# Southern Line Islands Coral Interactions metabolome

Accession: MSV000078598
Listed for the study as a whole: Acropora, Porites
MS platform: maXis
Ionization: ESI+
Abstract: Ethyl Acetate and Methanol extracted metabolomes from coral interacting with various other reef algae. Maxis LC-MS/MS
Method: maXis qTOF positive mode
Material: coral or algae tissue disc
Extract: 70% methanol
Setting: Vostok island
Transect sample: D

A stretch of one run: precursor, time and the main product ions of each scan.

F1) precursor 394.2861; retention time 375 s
<MZ>264.2672 307.8925 154.9445 217.2108 206.9707 226.1310 127.9697 193.1418 331.9215 376.9390 137.0832 301.8111 392.7517 149.0239 309.9495 139.0524 391.2543 234.8840 280.8469 247.2410 263.1948 283.9038</MZ>
<intensity>1.00 0.31 0.29 0.29 0.28 0.27 0.26 0.25 0.25 0.24 0.24 0.23 0.23 0.22 0.22 0.22 0.21 0.20 0.20 0.19 0.18 0.18</intensity>

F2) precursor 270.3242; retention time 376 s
<MZ>158.1913 207.0280 115.0815 225.0390 226.1630 112.9001 151.0303 182.9701 114.9982 162.9511 157.0177 185.0734 156.1857 98.9940 133.0629 156.1658 211.0452 187.0880 227.0259 137.0249 181.0180 215.9835</MZ>
<intensity>1.00 0.69 0.61 0.60 0.60 0.58 0.57 0.55 0.52 0.52 0.50 0.44 0.43 0.42 0.42 0.42 0.42 0.40 0.40 0.39 0.39 0.39</intensity>

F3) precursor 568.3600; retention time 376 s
<MZ>184.0722 507.2683 467.5249 183.9757 92.9195 140.1388 347.1860 507.2300 166.0579 270.9065 392.2549 508.2436 124.9904 337.1856 565.3743 120.1189 146.9887 145.0993 403.2702 148.9850 277.0937 178.1056</MZ>
<intensity>1.00 0.18 0.17 0.17 0.15 0.14 0.14 0.13 0.13 0.13 0.13 0.13 0.12 0.12 0.12 0.12 0.12 0.11 0.11 0.11 0.11 0.11</intensity>

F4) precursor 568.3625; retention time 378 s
<MZ>184.0723 104.1060 185.0769 412.2287 183.1263 263.0657 105.1098 104.1387 176.1243 147.9882 478.8206 85.0288 387.2929 159.1147 291.2212 255.2128 118.0707 301.1375 319.0526 393.2135 459.9643 187.1043</MZ>
<intensity>1.00 0.29 0.11 0.08 0.08 0.07 0.07 0.07 0.07 0.07 0.07 0.06 0.06 0.06 0.06 0.06 0.06 0.06 0.06 0.06 0.06 0.06</intensity>

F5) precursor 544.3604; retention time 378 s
<MZ>184.0717 104.1063 123.1128 124.9999 289.1510 258.1125 390.1056 430.8373 185.0712 119.0872 163.1291 353.8330 251.0550 363.2927 164.0659 181.0270 191.1416 187.1152 233.1577 301.1476 377.2677 479.2737</MZ>
<intensity>1.00 0.25 0.13 0.11 0.11 0.11 0.11 0.11 0.11 0.10 0.09 0.09 0.09 0.09 0.09 0.09 0.09 0.08 0.08 0.08 0.08 0.08</intensity>

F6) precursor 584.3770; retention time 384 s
<MZ>525.2795 526.2855 482.2482 527.2846 481.2542 196.0376 197.1650 301.1345 359.1088 347.8901 492.1034 540.2311 307.1560 318.2352 528.3752 263.2270 539.2970 474.2929 368.2066 515.0099 557.2102 144.0654</MZ>
<intensity>1.00 0.36 0.27 0.25 0.23 0.20 0.20 0.20 0.20 0.20 0.20 0.19 0.19 0.19 0.19 0.18 0.18 0.18 0.17 0.17 0.17 0.17</intensity>

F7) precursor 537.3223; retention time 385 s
<MZ>535.2825 179.0979 433.0299 104.1103 135.1166 195.0886 280.8504 363.1753 401.2028 402.0244 268.0641 179.1938 180.0127 279.1153 415.2654 321.2180 489.0269 126.0922 258.1147 317.0649 105.1160 187.1398</MZ>
<intensity>1.00 0.89 0.83 0.80 0.78 0.78 0.77 0.77 0.77 0.75 0.73 0.70 0.70 0.70 0.70 0.69 0.69 0.67 0.67 0.67 0.64 0.64</intensity>

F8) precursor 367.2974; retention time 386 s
<MZ>179.1423 231.2167 95.0167 141.0687 301.1649 293.2817 220.8754 149.1333 195.0719 120.0863 123.0784 154.9470 275.1622 135.0818 153.1269 107.0923 109.0622 111.0416 133.0974 157.1025 328.0818 331.2612</MZ>
<intensity>1.00 0.40 0.38 0.35 0.35 0.35 0.33 0.32 0.32 0.31 0.31 0.29 0.29 0.28 0.28 0.28 0.28 0.28 0.28 0.28 0.28 0.28</intensity>

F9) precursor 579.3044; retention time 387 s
<MZ>353.2642 335.2223 231.1168 301.1304 458.5567 115.0346 196.0681 408.8211 192.1391 255.1079 398.1863 419.1884 439.0395 553.2342 556.3471 163.0732 390.1410 111.0751 312.1752 379.2380 180.9458 248.9971</MZ>
<intensity>1.00 0.31 0.24 0.24 0.24 0.23 0.23 0.22 0.22 0.21 0.20 0.20 0.20 0.20 0.20 0.19 0.19 0.19 0.19 0.19 0.18 0.18</intensity>

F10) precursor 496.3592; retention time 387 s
<MZ>184.0728 121.0676 249.1161 370.9235 494.3227 126.0028 207.1398 283.1298 104.1083 119.0829 243.1210 355.1071 107.0944 214.0806 215.1273 244.1245 365.2187 131.0821 131.1505 141.0569 256.9264 265.9272</MZ>
<intensity>1.00 0.17 0.16 0.16 0.15 0.14 0.14 0.14 0.14 0.14 0.14 0.14 0.14 0.14 0.12 0.12 0.12 0.12 0.12 0.12 0.12 0.12</intensity>

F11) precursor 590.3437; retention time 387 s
<MZ>531.2446 104.1030 532.2426 385.2728 533.2527 184.0729 407.2481 496.6664 177.1162 289.1492 396.9005 112.9901 131.0867 408.1694 319.1514 586.8806 146.9876 164.9901 180.0607 357.9596 199.1544 337.1967</MZ>
<intensity>1.00 0.53 0.50 0.39 0.37 0.31 0.28 0.27 0.27 0.27 0.27 0.26 0.26 0.26 0.26 0.26 0.24 0.24 0.24 0.24 0.23 0.23</intensity>

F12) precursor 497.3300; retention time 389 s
<MZ>184.0722 104.1067 313.2649 104.1366 243.2077 107.0905 121.1047 73.9447 117.0584 292.1557 236.1553 394.3032 167.0261 285.2164 313.1991 464.3282 161.1395 497.3315 183.1154 488.8413 124.9993 315.9420</MZ>
<intensity>1.00 0.24 0.24 0.17 0.16 0.16 0.15 0.14 0.14 0.14 0.14 0.14 0.14 0.14 0.13 0.13 0.13 0.12 0.12 0.12 0.12 0.12</intensity>

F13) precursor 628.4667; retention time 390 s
<MZ>610.4316 104.1063 561.3148 522.0165 546.2709 149.1380 520.5532 147.1129 373.7614 581.2328 330.0962 522.3076 287.1458 321.1497 510.2555 385.2966 403.2619 247.0969 509.2758 161.1344 218.9360 364.9901</MZ>
<intensity>1.00 0.53 0.30 0.20 0.20 0.20 0.20 0.19 0.19 0.19 0.18 0.18 0.18 0.18 0.18 0.17 0.17 0.17 0.17 0.16 0.16 0.15</intensity>

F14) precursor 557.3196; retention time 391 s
<MZ>289.1537 132.1008 239.2368 313.2716 104.1054 233.0901 135.1212 125.0929 416.2313 221.2277 290.1563 355.1373 111.1255 286.2935 454.8055 303.1060 219.1367 231.1048 123.1273 156.1809 177.0262 257.2420</MZ>
<intensity>1.00 0.58 0.54 0.43 0.41 0.40 0.24 0.24 0.23 0.22 0.22 0.22 0.21 0.20 0.20 0.20 0.20 0.19 0.19 0.19 0.19 0.19</intensity>

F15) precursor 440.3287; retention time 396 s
<MZ>266.2844 284.2912 285.2979 267.2855 370.8552 263.1889 421.2845 341.8734 357.3843 364.2579 113.0707 346.2483 98.0913 206.8853 327.1493 318.8754 325.1723 405.2199 98.9847 137.0905 172.9063 173.0163</MZ>
<intensity>1.00 0.22 0.20 0.19 0.15 0.13 0.13 0.12 0.12 0.12 0.12 0.12 0.11 0.11 0.11 0.11 0.10 0.10 0.10 0.10 0.10 0.10</intensity>

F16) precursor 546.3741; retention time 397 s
<MZ>184.0728 104.1047 544.3511 374.2296 546.3679 363.2888 136.0531 58.9729 493.8413 258.1086 242.0334 261.1875 342.1826 472.3843 277.1358 304.2041 365.3106 291.1945 329.2045 150.9866 167.0472 457.3024</MZ>
<intensity>1.00 0.24 0.16 0.15 0.14 0.14 0.13 0.13 0.12 0.12 0.12 0.12 0.12 0.11 0.11 0.11 0.11 0.11 0.11 0.10 0.10 0.10</intensity>

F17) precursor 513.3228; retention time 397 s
<MZ>391.0544 243.0408 457.0500 400.2311 503.8479 184.0976 258.2845 266.1484 104.1044 246.0880 275.1561 279.1123 402.8355 262.0600 421.2945 465.2864 493.9608 502.4237 165.1669 470.1764 490.3709 132.1030</MZ>
<intensity>1.00 0.98 0.94 0.90 0.88 0.86 0.86 0.86 0.84 0.84 0.80 0.80 0.80 0.78 0.78 0.78 0.78 0.78 0.77 0.77 0.77 0.75</intensity>

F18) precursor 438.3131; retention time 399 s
<MZ>266.2839 284.2897 267.2849 155.0060 210.1815 247.0814 251.1180 343.0624 235.0854 245.1455 122.1100 177.1162 98.0979 123.0377 323.2292 361.2620 285.2973 328.1934 364.2565 401.1585 185.1140 195.0996</MZ>
<intensity>1.00 0.19 0.17 0.15 0.13 0.11 0.09 0.09 0.09 0.09 0.08 0.08 0.08 0.08 0.08 0.08 0.08 0.08 0.07 0.07 0.07 0.07</intensity>

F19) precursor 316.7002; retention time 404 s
<MZ>104.1035 185.0439 118.9332 209.1300 258.2742 254.9462 289.7696 249.1321 273.0141 226.0108 219.0396 298.2674 228.9798 301.1446 261.1586 112.9945 143.9749 184.1218 260.1013 121.0984 155.1075 249.0033</MZ>
<intensity>1.00 0.76 0.70 0.69 0.68 0.66 0.63 0.59 0.57 0.56 0.54 0.54 0.53 0.53 0.52 0.51 0.51 0.51 0.51 0.49 0.49 0.49</intensity>

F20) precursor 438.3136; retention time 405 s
<MZ>266.2833 284.2924 267.2873 364.2573 285.2968 155.0074 98.9842 266.2422 239.1199 310.3564 420.3426 359.1921 420.2883 226.9541 366.2313 161.2003 95.0944 106.0055 218.1948 329.2076 438.3169 98.0911</MZ>
<intensity>1.00 0.30 0.28 0.18 0.14 0.12 0.06 0.06 0.06 0.05 0.05 0.04 0.04 0.04 0.04 0.04 0.04 0.04 0.04 0.04 0.04 0.04</intensity>

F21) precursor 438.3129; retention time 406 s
<MZ>266.2819 285.3000 267.2805 284.2990 314.3232 420.2923 124.0839 279.1543 364.2711 133.0603 287.9451 153.0571 210.9608 303.6943 284.2520 121.1025 137.1295 155.0082 222.1070 254.9923 277.1559 357.1494</MZ>
<intensity>1.00 0.36 0.29 0.17 0.16 0.16 0.15 0.13 0.13 0.13 0.13 0.13 0.12 0.12 0.12 0.12 0.12 0.12 0.12 0.12 0.12 0.12</intensity>

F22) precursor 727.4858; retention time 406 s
<MZ>104.1046 407.3042 338.2236 381.2008 308.1608 229.0903 530.2790 425.2113 579.2086 377.1932 471.7984 501.2265 725.2330 725.4490 349.2345 547.3171 566.2243 723.3384 473.0789 502.3366 360.1687 389.2834</MZ>
<intensity>1.00 0.61 0.58 0.58 0.57 0.56 0.54 0.53 0.53 0.52 0.52 0.52 0.52 0.52 0.51 0.49 0.48 0.48 0.47 0.47 0.46 0.46</intensity>

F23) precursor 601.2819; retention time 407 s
<MZ>341.3053 445.2710 522.2294 524.3192 365.1187 366.3444 504.3290 295.0575 262.0684 487.7849 526.3218 563.7642 249.1343 461.7653 192.9533 277.2156 380.2454 251.1395 395.6553 337.1665 431.3031 443.6587</MZ>
<intensity>1.00 0.59 0.55 0.50 0.45 0.45 0.43 0.42 0.39 0.39 0.39 0.39 0.39 0.39 0.38 0.38 0.38 0.37 0.37 0.36 0.36 0.36</intensity>

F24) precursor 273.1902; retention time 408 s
<MZ>104.1066 192.9319 239.0174 159.0797 271.2262 97.0139 176.8914 247.0630 120.0079 141.0476 209.1357 156.0567 199.1266 233.0881 150.9644 185.0087 190.9465 118.9180 184.0759 212.9814 166.9879 240.0231</MZ>
<intensity>1.00 0.29 0.19 0.18 0.18 0.18 0.18 0.17 0.16 0.16 0.15 0.15 0.15 0.15 0.14 0.14 0.14 0.14 0.14 0.14 0.13 0.13</intensity>

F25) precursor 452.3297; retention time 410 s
<MZ>280.2968 281.3080 450.2942 154.9420 231.9647 98.0950 258.0633 370.8237 252.2610 333.8716 225.1225 354.1773 133.0683 422.2991 253.1406 298.3100 104.1114 164.9389 273.0202 392.2391 449.2921 288.0741</MZ>
<intensity>1.00 0.50 0.43 0.24 0.24 0.23 0.23 0.23 0.22 0.22 0.21 0.21 0.20 0.20 0.20 0.20 0.20 0.20 0.20 0.20 0.20 0.19</intensity>

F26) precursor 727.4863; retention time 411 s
<MZ>104.1062 493.2300 269.2056 415.6828 380.7199 373.2692 405.1829 504.3362 531.2340 377.2327 691.8818 361.2393 593.4465 598.1833 165.0258 693.2646 581.6747 352.1687 665.1771 385.2695 451.1577 549.2805</MZ>
<intensity>1.00 0.71 0.56 0.54 0.53 0.52 0.52 0.49 0.49 0.47 0.46 0.45 0.44 0.44 0.43 0.43 0.42 0.41 0.40 0.38 0.38 0.37</intensity>

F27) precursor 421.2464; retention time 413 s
<MZ>419.2728 321.1391 184.0620 419.2066 166.0809 112.0463 116.0478 239.8732 203.0385 337.2148 185.0056 219.0509 294.1425 294.1664 278.9254 221.1149 321.1630 361.2732 323.2326 333.1663 373.2306 390.2682</MZ>
<intensity>1.00 0.39 0.39 0.39 0.37 0.36 0.35 0.35 0.34 0.33 0.32 0.32 0.32 0.32 0.32 0.31 0.31 0.31 0.30 0.30 0.30 0.30</intensity>

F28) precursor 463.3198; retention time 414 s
<MZ>199.0880 156.0812 150.0680 304.1217 194.1943 166.9619 197.0141 279.1948 385.2225 168.0779 320.2338 350.1396 440.1951 262.1689 166.0578 201.0152 227.9474 244.1305 385.4530 412.4507 163.0324 224.0993</MZ>
<intensity>1.00 0.98 0.91 0.68 0.66 0.61 0.60 0.58 0.57 0.53 0.53 0.53 0.53 0.51 0.50 0.50 0.50 0.50 0.50 0.50 0.49 0.49</intensity>

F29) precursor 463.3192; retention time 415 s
<MZ>168.0764 409.6710 289.1430 337.2555 356.8761 182.9757 275.1591 417.2959 419.2702 127.0417 275.0403 422.2939 363.3802 244.9058 307.9697 312.1719 274.8357 394.8811 401.2308 339.1625 263.0756 279.1586</MZ>
<intensity>1.00 0.84 0.74 0.74 0.74 0.73 0.73 0.73 0.73 0.70 0.70 0.70 0.69 0.67 0.66 0.66 0.64 0.64 0.64 0.61 0.60 0.60</intensity>

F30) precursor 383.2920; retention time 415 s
<MZ>137.0591 111.0432 293.2190 153.1252 179.1414 181.1206 195.1349 220.0392 345.0601 121.1005 135.0801 111.0722 291.0957 140.0871 364.1433 107.0594 275.2417 165.1287 231.1806 290.9565 123.0776 199.1546</MZ>
<intensity>1.00 0.72 0.53 0.47 0.39 0.38 0.34 0.32 0.32 0.32 0.30 0.30 0.30 0.29 0.28 0.27 0.26 0.26 0.26 0.26 0.25 0.25</intensity>

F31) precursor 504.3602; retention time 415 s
<MZ>130.1215 104.1058 445.2641 210.0862 121.0627 293.1913 474.0898 133.0834 445.3030 232.9148 124.9973 279.1686 307.2192 254.1236 221.1123 456.0204 501.3055 112.1076 164.1120 184.0708 291.2328 446.2615</MZ>
<intensity>1.00 0.55 0.55 0.35 0.30 0.26 0.26 0.23 0.22 0.20 0.19 0.19 0.19 0.19 0.18 0.18 0.18 0.17 0.17 0.17 0.17 0.17</intensity>

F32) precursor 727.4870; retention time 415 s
<MZ>101.0644 262.0758 420.2693 333.2231 117.0910 107.9675 229.1182 598.4032 504.3568 276.1373 361.2208 366.1286 403.1587 593.1321 657.3166 725.4133 331.2260 333.1232 371.1730 421.2614 697.2068 468.8260</MZ>
<intensity>1.00 0.96 0.82 0.80 0.79 0.75 0.75 0.73 0.71 0.70 0.68 0.68 0.68 0.68 0.68 0.68 0.64 0.64 0.64 0.64 0.64 0.62</intensity>

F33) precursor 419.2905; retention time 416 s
<MZ>293.1382 389.2668 417.2668 336.8688 103.0512 163.0304 333.1275 285.1066 324.6954 417.1829 380.8299 335.1307 193.0954 264.1814 335.2233 219.0399 286.1191 386.0760 321.1402 335.9890 353.0332 405.2564</MZ>
<intensity>1.00 0.79 0.72 0.64 0.62 0.58 0.57 0.56 0.56 0.54 0.53 0.52 0.51 0.51 0.51 0.49 0.49 0.49 0.48 0.48 0.48 0.48</intensity>

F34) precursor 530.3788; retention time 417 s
<MZ>130.1213 471.2800 484.0144 200.1421 104.1055 133.0886 472.2961 496.3307 146.9807 399.8454 157.0930 198.9640 258.1473 125.0242 437.2076 286.3110 365.3034 185.0415 262.1569 129.0690 168.0753 193.1590</MZ>
<intensity>1.00 0.49 0.48 0.44 0.42 0.40 0.40 0.40 0.39 0.39 0.39 0.39 0.39 0.37 0.37 0.36 0.36 0.35 0.35 0.34 0.33 0.32</intensity>

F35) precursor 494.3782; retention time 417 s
<MZ>184.0729 104.1068 240.0947 124.9997 181.0250 265.1325 477.1799 66.0029 166.0636 448.8355 178.9007 463.3468 132.9849 264.2097 405.2287 157.0975 250.1915 339.2061 270.3132 192.0535 398.1425 133.9806</MZ>
<intensity>1.00 0.94 0.36 0.32 0.29 0.26 0.21 0.19 0.19 0.19 0.18 0.18 0.18 0.18 0.18 0.17 0.17 0.17 0.16 0.16 0.15 0.15</intensity>

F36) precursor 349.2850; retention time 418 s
<MZ>179.1422 105.0681 180.1453 169.1862 133.1002 168.1677 239.9041 103.0549 115.0089 152.0520 280.2567 241.9276 175.1430 293.2084 331.2473 218.9037 282.2161 179.1696 95.0439 123.0850 106.8987 109.0975</MZ>
<intensity>1.00 0.47 0.46 0.41 0.40 0.40 0.40 0.39 0.38 0.37 0.35 0.33 0.33 0.33 0.33 0.32 0.32 0.30 0.28 0.28 0.28 0.28</intensity>

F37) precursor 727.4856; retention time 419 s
<MZ>560.8522 346.2875 561.0267 525.2175 321.2206 335.2652 196.0678 331.1525 634.7274 331.2285 419.1777 702.7600 349.2718 407.1677 190.1573 193.0833 373.2223 565.1072 672.1703 528.7402 615.0254 725.1865</MZ>
<intensity>1.00 0.94 0.93 0.91 0.83 0.83 0.81 0.81 0.81 0.78 0.78 0.78 0.76 0.74 0.70 0.70 0.70 0.68 0.68 0.67 0.67 0.67</intensity>

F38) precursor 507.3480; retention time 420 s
<MZ>505.3288 184.0676 418.0402 305.9158 371.1576 400.1988 333.8683 315.2742 422.2178 104.1063 112.0085 251.1319 161.1044 497.2746 277.1403 449.2493 107.0836 407.9244 112.1075 221.2277 305.1887 348.1801</MZ>
<intensity>1.00 0.53 0.50 0.49 0.49 0.42 0.42 0.41 0.41 0.39 0.39 0.39 0.38 0.37 0.36 0.36 0.35 0.35 0.34 0.34 0.34 0.34</intensity>

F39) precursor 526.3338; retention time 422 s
<MZ>341.3040 184.0750 342.3107 155.0104 173.0201 504.8136 134.0916 149.0899 523.3470 177.1272 468.0255 110.1084 141.0007 164.9241 388.9399 182.0805 336.9016 97.1023 123.0822 123.1181 253.1445 251.8320</MZ>
<intensity>1.00 0.32 0.23 0.22 0.17 0.15 0.13 0.13 0.13 0.13 0.13 0.12 0.12 0.12 0.12 0.11 0.11 0.11 0.11 0.11 0.11 0.11</intensity>

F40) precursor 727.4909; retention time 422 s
<MZ>382.2760 123.0778 333.1346 489.7411 306.2785 669.3796 371.1506 390.2717 533.8076 209.1216 377.1889 517.3222 505.3280 175.1198 235.1410 516.3584 238.0739 435.2121 397.3616 419.1940 547.2268 385.1651</MZ>
<intensity>1.00 0.96 0.96 0.94 0.88 0.87 0.85 0.85 0.85 0.81 0.79 0.79 0.77 0.75 0.75 0.75 0.73 0.73 0.67 0.67 0.67 0.65</intensity>

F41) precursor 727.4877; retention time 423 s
<MZ>566.9887 541.7267 646.6943 499.1580 588.1253 464.1400 467.7489 707.4656 335.1473 497.2832 222.1433 482.2369 709.3781 396.9442 505.3672 672.2133 205.0767 289.2545 458.1988 443.2031 226.9540 421.1917</MZ>
<intensity>1.00 0.92 0.83 0.80 0.80 0.78 0.78 0.73 0.71 0.71 0.70 0.70 0.70 0.68 0.68 0.68 0.66 0.64 0.64 0.63 0.61 0.61</intensity>

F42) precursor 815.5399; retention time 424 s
<MZ>226.9540 319.1628 587.1506 131.0685 301.1398 500.2436 322.1781 761.9838 414.8516 587.4015 219.1041 606.7722 458.3905 140.0493 184.0757 477.2584 602.0453 546.3971 753.1802 812.7728 540.9904 375.2447</MZ>
<intensity>1.00 0.88 0.87 0.83 0.83 0.83 0.81 0.81 0.75 0.75 0.73 0.73 0.71 0.69 0.69 0.67 0.67 0.65 0.65 0.65 0.63 0.62</intensity>

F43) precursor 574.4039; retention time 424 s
<MZ>301.1396 184.0732 293.1701 302.1424 348.7224 295.2259 123.0422 129.0664 104.1022 133.9829 319.2233 515.3853 272.0872 319.1522 250.1917 315.1327 371.1651 161.0613 262.0853 135.0494 165.0924 245.0802</MZ>
<intensity>1.00 0.97 0.60 0.59 0.36 0.34 0.30 0.30 0.29 0.27 0.27 0.27 0.27 0.27 0.26 0.26 0.26 0.24 0.24 0.24 0.24 0.24</intensity>

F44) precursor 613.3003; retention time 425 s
<MZ>335.1248 301.1384 336.1278 302.1360 254.0502 349.1757 231.1106 611.3463 610.9019 286.8828 444.4271 543.6644 332.2340 350.2663 569.0517 133.0853 193.1279 335.2549 333.1967 565.3543 610.4445 336.2213</MZ>
<intensity>1.00 0.39 0.38 0.24 0.23 0.22 0.22 0.20 0.17 0.17 0.17 0.17 0.16 0.16 0.16 0.16 0.16 0.16 0.15 0.15 0.15 0.15</intensity>

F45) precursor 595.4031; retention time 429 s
<MZ>119.0865 270.3182 160.1786 434.3357 320.1808 319.1950 571.3291 537.2928 309.1794 574.5497 591.8821 127.0372 452.8509 237.1072 279.0854 380.2234 517.2897 315.2707 578.4828 314.8150 104.1014 323.1508</MZ>
<intensity>1.00 0.84 0.39 0.38 0.37 0.34 0.34 0.33 0.32 0.31 0.31 0.30 0.29 0.28 0.28 0.28 0.28 0.27 0.27 0.26 0.26 0.26</intensity>

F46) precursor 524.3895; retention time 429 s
<MZ>184.0724 341.3015 104.1052 155.0116 173.0213 521.3387 210.9731 284.8540 185.0734 354.3062 186.0768 301.1456 211.1148 249.2137 379.1259 294.2010 490.2337 439.8534 415.1073 475.2910 367.6573 291.2214</MZ>
<intensity>1.00 0.74 0.42 0.23 0.19 0.16 0.12 0.12 0.11 0.11 0.11 0.10 0.10 0.10 0.10 0.10 0.10 0.09 0.09 0.09 0.09 0.09</intensity>

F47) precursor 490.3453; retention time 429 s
<MZ>447.2811 429.2711 176.9936 448.2822 401.1562 367.3206 445.2618 144.0584 433.2848 443.2914 366.1476 111.0710 355.1374 383.1483 439.1941 219.0954 286.3138 347.2078 386.2120 197.0032 317.1465 319.2164</MZ>
<intensity>1.00 0.32 0.26 0.23 0.19 0.17 0.15 0.11 0.11 0.11 0.11 0.10 0.10 0.10 0.10 0.10 0.10 0.10 0.10 0.09 0.09 0.09</intensity>

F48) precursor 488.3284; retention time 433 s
<MZ>445.2676 176.9906 447.2814 446.2720 448.2827 145.9972 308.9456 428.2711 164.0070 195.0069 290.0504 294.3152 427.2507 95.0885 306.0303 192.9563 291.2617 406.3336 365.2971 464.2487 174.9718 331.2219</MZ>
<intensity>1.00 0.88 0.64 0.24 0.15 0.13 0.13 0.11 0.10 0.09 0.09 0.09 0.09 0.08 0.08 0.08 0.08 0.07 0.07 0.07 0.07 0.06</intensity>

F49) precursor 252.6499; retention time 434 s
<MZ>136.9292 154.9367 118.9197 251.1306 238.1140 120.9383 68.0626 135.9251 127.0213 193.0892 114.0163 190.9710 229.0878 135.1188 198.9381 212.1192 203.9295 228.1458 191.1060 175.9684 172.9478 231.0531</MZ>
<intensity>1.00 0.32 0.26 0.25 0.23 0.22 0.20 0.20 0.20 0.20 0.19 0.19 0.19 0.19 0.19 0.19 0.18 0.18 0.18 0.17 0.17 0.16</intensity>

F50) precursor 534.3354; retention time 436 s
<MZ>447.2854 531.3727 429.2763 448.2872 432.2764 449.2854 265.0938 308.1862 204.9657 334.1083 258.1243 311.1704 307.1576 489.2975 120.9700 279.1205 292.2378 341.3175 445.2798 332.2228 161.9898 425.0526</MZ>
<intensity>1.00 0.78 0.43 0.35 0.32 0.28 0.26 0.26 0.25 0.25 0.24 0.24 0.23 0.23 0.23 0.23 0.22 0.22 0.22 0.22 0.21 0.21</intensity>

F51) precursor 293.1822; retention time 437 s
<MZ>136.9306 154.9398 118.9194 176.9620 172.9548 175.9509 174.9466 180.9539 156.0192 149.1382 204.0576 139.9269 193.9641 228.9796 120.9341 281.9723 106.1162 275.1128 160.1256 231.9922 134.1005 120.9975</MZ>
<intensity>1.00 0.83 0.79 0.28 0.25 0.24 0.23 0.22 0.18 0.17 0.15 0.15 0.14 0.14 0.13 0.13 0.13 0.13 0.12 0.12 0.12 0.12</intensity>

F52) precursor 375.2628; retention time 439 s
<MZ>165.0871 204.1000 319.9666 121.0872 311.2121 120.0120 164.0734 247.1751 273.1385 91.0525 226.1060 303.6740 135.0446 177.1637 298.1670 357.7747 142.0134 176.0634 226.9538 333.1930 291.2310 316.1932</MZ>
<intensity>1.00 0.97 0.93 0.89 0.88 0.84 0.84 0.82 0.77 0.75 0.72 0.72 0.70 0.70 0.70 0.70 0.68 0.68 0.68 0.65 0.63 0.63</intensity>

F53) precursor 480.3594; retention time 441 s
<MZ>308.3292 326.3385 309.3319 413.5030 478.3202 155.0107 295.1440 278.0988 284.1792 236.1309 143.0021 307.1459 419.1968 98.9798 115.0816 251.1183 371.2190 393.2177 327.3496 327.2173 347.9388 377.2332</MZ>
<intensity>1.00 0.73 0.34 0.29 0.28 0.27 0.25 0.24 0.24 0.23 0.23 0.23 0.23 0.22 0.22 0.22 0.21 0.21 0.20 0.20 0.20 0.20</intensity>

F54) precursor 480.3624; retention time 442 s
<MZ>308.3282 309.3334 98.9833 326.3399 104.1083 155.0090 184.0661 478.3024 274.7135 477.3280 245.1518 291.1194 388.8880 281.3142 306.9505 329.2834 349.1463 280.1404 310.3739 275.0963 477.2976 310.3343</MZ>
<intensity>1.00 0.22 0.21 0.18 0.17 0.14 0.14 0.13 0.12 0.12 0.11 0.10 0.10 0.09 0.09 0.09 0.09 0.09 0.08 0.08 0.08 0.08</intensity>

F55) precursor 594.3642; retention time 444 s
<MZ>104.1068 489.2588 134.1259 482.2855 104.0576 473.2984 218.9704 268.0349 513.2281 302.8636 483.0244 591.3643 279.1587 514.2206 356.1359 237.2360 265.1361 184.0758 351.1764 508.2936 300.9822 374.1162</MZ>
<intensity>1.00 0.25 0.24 0.24 0.22 0.22 0.21 0.21 0.21 0.21 0.21 0.20 0.20 0.20 0.20 0.19 0.19 0.18 0.18 0.18 0.18 0.18</intensity>

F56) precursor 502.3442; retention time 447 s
<MZ>459.2831 176.9937 120.9665 460.2853 224.0551 441.2815 442.2362 348.1803 444.3483 403.3427 502.3475 203.1036 338.1664 379.3121 415.3833 361.2626 381.3228 316.6861 446.2612 197.1151 209.0666 367.1921</MZ>
<intensity>1.00 0.53 0.43 0.26 0.23 0.20 0.19 0.18 0.18 0.17 0.17 0.16 0.16 0.16 0.16 0.16 0.16 0.16 0.16 0.15 0.15 0.15</intensity>

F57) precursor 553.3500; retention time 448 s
<MZ>551.3420 187.1155 235.1498 145.0995 292.6873 129.0665 268.0968 195.0665 242.9972 104.0657 149.0946 153.0897 107.0471 208.9630 335.1535 309.2251 482.2593 195.7955 251.0774 270.3175 360.8730 109.0997</MZ>
<intensity>1.00 0.59 0.43 0.41 0.39 0.38 0.36 0.35 0.35 0.34 0.34 0.34 0.33 0.33 0.33 0.32 0.32 0.31 0.31 0.31 0.31 0.30</intensity>

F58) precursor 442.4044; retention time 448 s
<MZ>135.1190 279.1521 399.2400 214.9145 380.2198 144.0986 367.1921 384.3175 136.0715 223.0106 209.0810 292.6768 331.1826 334.1777 133.0999 138.9634 344.2067 383.3112 421.3106 292.8678 347.1820 240.0401</MZ>
<intensity>1.00 1.00 0.89 0.87 0.87 0.84 0.82 0.80 0.78 0.76 0.73 0.71 0.71 0.71 0.69 0.69 0.69 0.69 0.69 0.65 0.65 0.64</intensity>

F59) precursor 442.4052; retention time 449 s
<MZ>241.1011 389.8073 184.0758 123.0445 137.0973 146.0144 316.8701 190.9877 232.9817 245.1115 280.0706 144.1014 192.1503 181.1280 271.1460 122.0904 353.9643 325.2796 111.0794 339.7933 213.1063 241.9960</MZ>
<intensity>1.00 0.92 0.88 0.85 0.85 0.83 0.80 0.78 0.76 0.76 0.76 0.75 0.75 0.71 0.71 0.69 0.69 0.68 0.66 0.66 0.64 0.64</intensity>

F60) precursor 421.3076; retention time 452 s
<MZ>403.2793 419.2665 149.0237 385.2637 117.0713 309.2207 407.8511 287.8475 309.1752 310.1104 135.0585 264.0444 337.2035 109.0714 178.0894 251.0515 209.8467 163.0780 172.9476 287.1355 308.2625 363.1101</MZ>
<intensity>1.00 0.55 0.41 0.35 0.30 0.30 0.29 0.26 0.25 0.24 0.24 0.24 0.24 0.23 0.23 0.23 0.22 0.22 0.22 0.22 0.22 0.22</intensity>
